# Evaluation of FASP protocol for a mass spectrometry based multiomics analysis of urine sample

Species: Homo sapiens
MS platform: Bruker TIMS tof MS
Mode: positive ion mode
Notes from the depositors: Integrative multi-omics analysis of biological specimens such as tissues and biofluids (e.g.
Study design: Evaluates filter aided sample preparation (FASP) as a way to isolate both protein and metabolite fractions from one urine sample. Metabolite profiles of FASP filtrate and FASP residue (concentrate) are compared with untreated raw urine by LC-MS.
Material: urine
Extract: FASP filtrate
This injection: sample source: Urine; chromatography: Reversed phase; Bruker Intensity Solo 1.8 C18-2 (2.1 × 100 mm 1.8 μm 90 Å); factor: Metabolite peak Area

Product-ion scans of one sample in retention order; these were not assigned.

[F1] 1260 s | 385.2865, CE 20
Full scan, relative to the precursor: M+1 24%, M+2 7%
123.085;5
137.069;20
181.019;22
257.944;37
268.294;5
294.015;5
363.785;5
371.209;5
385.289;100

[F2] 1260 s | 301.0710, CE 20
108.715;43
112.473;43
139.363;43
139.864;43
203.045;43
224.069;43
233.048;48
234.044;43
236.131;43
236.444;100
248.761;43
270.032;43
278.256;43
278.793;43
284.950;43
297.041;43

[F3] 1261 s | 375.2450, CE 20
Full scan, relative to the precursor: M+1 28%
57.069;2
60.045;1
128.053;1
238.949;1
249.108;1
309.079;1
317.236;1
375.246;100

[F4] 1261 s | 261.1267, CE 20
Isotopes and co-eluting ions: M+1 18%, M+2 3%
70.021;2
102.093;2
104.988;2
148.036;2
197.955;9
227.834;2
236.946;2
239.228;2
261.126;100

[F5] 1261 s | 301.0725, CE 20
42.627;19
45.031;100
66.151;19
70.907;19
73.878;19
82.575;19
94.493;19
99.233;19
112.044;19
136.582;19
148.664;19
154.406;19
206.567;19
221.685;19
221.951;19

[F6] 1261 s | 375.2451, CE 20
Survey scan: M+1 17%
45.033;2
90.976;1
129.984;2
249.108;2
375.245;100

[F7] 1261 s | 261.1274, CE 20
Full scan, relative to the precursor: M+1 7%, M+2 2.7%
121.026;2
189.899;2
200.042;2
226.868;2
247.127;6
261.128;100

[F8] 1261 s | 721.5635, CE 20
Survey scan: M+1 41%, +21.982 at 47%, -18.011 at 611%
59.059;15
144.076;6
168.980;4
184.071;6
243.208;4
277.211;4
321.165;3
333.200;3
335.291;2
350.196;2
351.212;4
351.230;3
353.224;45
353.271;7
354.226;4
355.188;3
355.227;5
369.344;2
408.386;4
415.842;3
438.203;3
480.113;3
597.458;2
631.447;3
697.437;3
705.583;5
719.543;20
721.562;100

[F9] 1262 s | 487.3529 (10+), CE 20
46.065;68
57.070;17
69.069;11
122.088;6
129.917;2
203.103;11
265.963;7
378.293;2
424.394;28
425.392;11
426.390;7
428.621;3
442.399;37
443.400;24
473.772;2
487.354;100
488.998;4
489.254;3
489.330;17
489.390;7
489.420;6
505.465;2
540.804;2
568.730;2
618.000;2
621.487;2
630.247;2
634.076;3

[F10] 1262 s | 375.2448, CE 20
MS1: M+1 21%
45.033;1
119.083;2
241.997;1
248.099;2
249.106;1
329.703;1
347.306;1
375.246;100

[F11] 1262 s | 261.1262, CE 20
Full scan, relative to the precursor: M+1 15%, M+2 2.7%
51.818;4
56.103;4
57.687;4
75.107;4
78.839;4
79.503;4
86.552;4
101.375;4
114.617;4
124.921;4
162.573;4
191.544;4
243.604;4
261.127;100

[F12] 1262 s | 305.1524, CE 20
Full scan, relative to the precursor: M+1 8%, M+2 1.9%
47.947;3
53.026;3
58.074;17
129.985;15
153.053;5
193.085;10
200.255;3
223.002;3
233.177;3
240.938;3
260.235;15
285.709;3
305.154;100

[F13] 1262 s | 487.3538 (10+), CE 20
46.037;9
46.065;51
55.053;11
59.059;8
117.067;7
158.131;10
166.162;10
176.142;10
213.019;12
239.233;6
282.027;5
315.174;7
351.378;6
376.247;3
408.358;5
424.393;50
424.430;3
425.392;26
426.395;7
442.402;31
443.407;14
444.410;5
487.352;100
489.334;5
489.363;11
489.420;13
490.395;2
766.113;3

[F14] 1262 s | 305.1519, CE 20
54.894;2
62.984;12
62.993;3
151.895;2
151.968;12
173.878;2
212.246;13
212.922;2
251.941;2
287.753;2
296.342;2
305.152;100

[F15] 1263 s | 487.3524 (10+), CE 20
45.033;9
46.065;35
46.073;7
66.489;2
98.345;2
124.109;6
140.707;2
145.961;7
148.082;6
158.467;2
176.142;7
179.540;2
226.952;3
237.902;5
246.461;2
299.141;7
304.959;2
315.175;8
377.174;7
418.124;6
424.393;42
425.397;17
442.404;21
487.354;100
489.218;7
489.300;8
489.421;5
718.951;2

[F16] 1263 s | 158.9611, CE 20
70.013;100
71.963;100
79.093;100
131.832;100

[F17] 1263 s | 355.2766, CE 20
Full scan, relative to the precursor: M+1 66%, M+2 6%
58.064;34
121.085;20
146.876;3
206.134;3
226.948;13
271.911;3
310.889;3
311.910;3
355.277;100

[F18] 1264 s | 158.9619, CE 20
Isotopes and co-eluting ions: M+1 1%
47.912;100
86.085;100
108.050;100
125.992;100

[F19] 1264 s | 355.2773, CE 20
45.033;21
139.118;3
182.942;3
201.846;3
288.148;11
294.770;3
296.290;16
309.035;3
355.278;100

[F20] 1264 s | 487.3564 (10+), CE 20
46.064;21
57.067;12
143.100;12
146.362;2
158.135;10
172.030;4
176.144;9
226.948;6
248.476;2
252.056;2
281.706;2
291.176;2
309.135;2
341.295;8
347.306;7
394.965;4
408.362;6
410.989;2
424.390;61
425.385;11
425.812;2
426.137;4
442.395;3
443.403;15
487.353;100
489.301;2
489.416;3
491.396;3

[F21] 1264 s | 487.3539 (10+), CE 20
45.032;8
46.065;70
101.041;14
129.989;12
154.967;7
158.134;7
159.638;5
160.128;18
282.271;12
352.894;11
408.358;9
424.391;89
425.165;5
425.389;34
425.791;4
426.372;19
426.393;10
442.402;31
443.407;18
449.383;12
487.353;100
489.333;13
489.355;10
489.420;9
514.323;3
673.610;3
772.167;3
1263.285;14

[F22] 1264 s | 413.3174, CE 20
41.039;18
122.948;4
142.934;31
163.151;4
177.107;16
200.985;4
224.796;4
228.157;4
292.206;4
413.316;100

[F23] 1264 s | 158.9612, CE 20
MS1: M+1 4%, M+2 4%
45.803;100
47.164;100
58.530;100
66.102;100
90.479;100
103.332;100
109.667;100
122.571;100
144.181;100
151.854;100

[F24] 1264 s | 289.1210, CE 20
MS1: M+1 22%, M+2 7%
62.037;7
103.976;7
127.922;7
161.999;7
191.179;7
203.991;24
204.063;7
206.256;7
225.256;7
239.243;7
267.312;7
268.300;7
289.120;100

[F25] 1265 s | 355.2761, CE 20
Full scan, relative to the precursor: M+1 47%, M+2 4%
46.065;24
47.068;20
52.006;4
65.980;4
68.023;4
109.848;4
114.903;4
117.160;4
154.840;4
215.259;4
234.196;5
255.260;4
292.809;4
339.179;18
355.280;100

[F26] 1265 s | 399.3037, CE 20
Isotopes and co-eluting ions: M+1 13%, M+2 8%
42.034;53
78.012;9
108.050;9
111.043;47
120.962;9
125.094;34
183.210;9
201.974;9
239.131;9
316.099;9
332.221;24
338.346;9
356.152;9
359.884;9
387.173;9
392.205;17
399.303;100

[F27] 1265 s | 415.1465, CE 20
57.069;52
90.976;38
121.048;11
142.936;31
166.059;11
184.989;11
223.082;11
226.946;100
272.148;21
275.043;11
289.965;49
291.347;11
317.940;11
343.919;11
415.144;39

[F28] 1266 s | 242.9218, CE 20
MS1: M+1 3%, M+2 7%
58.064;100
93.032;14
109.888;14
182.194;14
237.888;14

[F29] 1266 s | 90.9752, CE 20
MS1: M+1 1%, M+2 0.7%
44.265;100
61.225;100
67.560;100
71.281;100
73.382;100
80.590;100
86.660;100
88.855;100

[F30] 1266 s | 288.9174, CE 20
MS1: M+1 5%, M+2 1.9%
43.055;7
72.936;24
75.995;7
90.976;100
163.073;40
175.984;10
186.896;24
194.021;44
203.112;7
203.989;28
220.930;57

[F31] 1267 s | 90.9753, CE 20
43.427;100
44.825;100
78.461;100

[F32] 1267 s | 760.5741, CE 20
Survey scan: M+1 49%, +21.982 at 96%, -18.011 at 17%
104.115;1
124.997;4
126.002;1
135.041;1
135.115;1
144.075;1
184.071;100
185.075;5
262.245;1
272.824;2
282.987;1
289.085;1
319.132;1
330.839;1
486.082;1
577.512;1
624.354;1
721.739;1
753.881;1
758.556;20
760.573;22

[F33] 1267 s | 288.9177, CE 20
40.228;18
41.818;18
42.862;18
47.695;18
51.940;62
56.964;86
62.760;18
65.060;18
83.132;18
88.348;18
137.784;18
139.038;94
177.461;18
187.900;88
193.568;18
195.977;18
203.956;82
207.907;46
216.957;100
234.922;34
236.049;18
254.885;38
255.860;84

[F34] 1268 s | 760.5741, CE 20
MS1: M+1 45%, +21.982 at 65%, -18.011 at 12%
60.080;2
69.068;1
86.095;3
98.984;1
124.996;4
129.102;1
155.108;1
163.010;1
184.071;100
185.074;15
274.090;1
351.150;1
743.153;2
752.129;1
758.558;8
760.571;27

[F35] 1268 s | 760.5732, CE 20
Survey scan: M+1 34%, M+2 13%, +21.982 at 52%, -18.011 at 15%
45.057;1
60.080;2
87.054;1
166.062;2
177.112;2
184.071;100
185.074;10
186.074;4
242.032;2
329.223;2
448.825;2
478.320;1
490.206;1
498.798;2
524.385;1
603.512;1
606.268;1
619.971;2
707.203;1
743.208;2
750.483;1
753.877;2
758.559;17
760.574;28

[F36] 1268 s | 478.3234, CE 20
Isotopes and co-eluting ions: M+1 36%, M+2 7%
56.049;40
67.053;74
107.085;55
163.923;10
181.023;47
182.067;11
184.075;100
188.913;10
246.949;26
250.076;34
257.967;39
265.106;26
280.107;58
293.002;17
300.249;58
314.212;58
327.071;10
332.955;23
340.092;18
340.292;34
355.321;20
365.306;43
371.153;23
404.960;52
429.817;33
450.123;60
460.015;27
478.317;86

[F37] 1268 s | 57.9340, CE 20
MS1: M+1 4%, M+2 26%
43.965;10
48.427;10
57.933;100

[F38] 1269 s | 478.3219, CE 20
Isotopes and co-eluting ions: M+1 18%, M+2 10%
57.074;90
109.098;85
132.966;82
132.994;57
133.101;78
153.992;57
155.081;83
166.059;72
170.992;72
184.071;90
205.942;57
235.911;60
237.990;53
260.883;57
291.858;63
297.789;82
299.832;70
325.963;53
333.102;97
409.823;58
424.299;67
425.303;70
436.150;55
439.295;65
454.208;82
454.751;88
457.161;65
478.318;100

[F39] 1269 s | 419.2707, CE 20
55.052;29
55.934;19
86.095;34
106.985;16
118.918;17
122.972;12
124.997;24
144.930;18
152.900;17
156.959;15
170.991;12
184.071;29
263.080;17
297.222;12
303.211;14
311.165;17
311.288;15
313.018;21
328.698;20
334.163;27
335.158;26
336.175;20
338.097;19
358.168;16
360.176;14
361.175;44
409.823;14
419.272;100

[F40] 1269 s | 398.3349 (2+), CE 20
41.037;100
43.058;46
44.049;61
45.032;51
46.036;43
57.069;55
60.081;59
67.053;91
71.085;45
86.095;87
89.057;60
124.999;79
125.132;40
133.895;45
153.067;46
162.944;51
163.111;54
179.918;57
184.069;82
185.168;48
227.124;49
262.245;49
264.263;93
265.268;60
319.189;85
321.207;50
371.280;56
434.175;50

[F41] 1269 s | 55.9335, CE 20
52.137;5
52.253;5
55.933;100

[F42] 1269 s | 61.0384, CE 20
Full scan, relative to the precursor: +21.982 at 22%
52.800;100

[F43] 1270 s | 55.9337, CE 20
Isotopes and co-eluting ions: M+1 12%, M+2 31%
43.917;10
49.118;10
55.934;100

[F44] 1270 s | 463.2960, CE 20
43.917;6
77.949;6
142.056;34
181.912;27
239.987;6
248.903;9
254.074;24
270.961;28
272.779;21
288.324;6
332.245;17
345.229;31
360.183;19
361.173;20
361.965;6
385.214;15
404.805;32
409.181;6
413.292;24
441.278;46
445.225;28
463.295;100

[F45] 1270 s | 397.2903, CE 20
43.061;87
45.033;69
61.038;79
71.073;90
71.085;63
73.027;92
89.060;63
93.068;66
102.924;77
121.064;58
122.065;65
137.867;56
162.944;45
165.086;65
209.115;55
237.993;37
255.120;24
265.264;20
271.150;100
272.169;23
317.172;55
319.188;37
331.217;31
336.167;32
338.134;51
354.928;30
381.310;56
387.201;27

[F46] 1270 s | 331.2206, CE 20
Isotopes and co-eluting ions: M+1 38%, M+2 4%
96.931;36
121.993;7
127.123;7
134.094;27
150.845;7
163.859;7
163.895;7
165.895;28
167.980;31
171.852;32
186.031;7
190.853;12
197.083;7
208.955;16
216.849;23
305.684;7
326.173;7
331.221;100

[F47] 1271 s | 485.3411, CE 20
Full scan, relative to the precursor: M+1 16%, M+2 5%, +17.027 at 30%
45.034;100
45.055;20
57.068;84
71.089;58
94.072;47
117.051;55
121.064;73
133.083;48
147.080;53
157.012;43
169.983;43
227.948;67
239.988;38
247.198;62
285.109;71
291.226;38
292.227;40
297.960;60
315.171;53
316.177;69
329.121;23
347.159;28
359.094;23
367.232;59
373.873;40
421.829;35
427.311;73
485.348;31

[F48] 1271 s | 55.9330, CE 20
47.641;3
55.934;100

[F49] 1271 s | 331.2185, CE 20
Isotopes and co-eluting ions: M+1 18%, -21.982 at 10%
53.001;100
55.933;72
71.085;78
102.975;17
111.043;69
128.149;100
139.923;63
165.901;87
182.902;74
183.910;44
185.850;28
212.849;17
225.927;26
247.174;17
275.865;17
291.004;17
312.915;17
331.218;61

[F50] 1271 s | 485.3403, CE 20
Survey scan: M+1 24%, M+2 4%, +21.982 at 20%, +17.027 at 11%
45.908;7
54.938;7
57.069;100
112.898;33
135.079;37
135.904;8
136.897;16
177.107;39
190.211;7
218.802;24
229.873;24
236.888;31
272.160;38
275.111;29
291.226;36
300.145;25
343.196;16
357.238;35
359.204;34
361.791;27
366.284;7
367.232;7
379.170;29
381.325;27
407.837;11
418.376;7
426.311;40
463.869;7

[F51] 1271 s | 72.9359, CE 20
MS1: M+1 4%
50.344;31
52.244;31
55.932;100
57.991;31
58.561;31
63.129;31
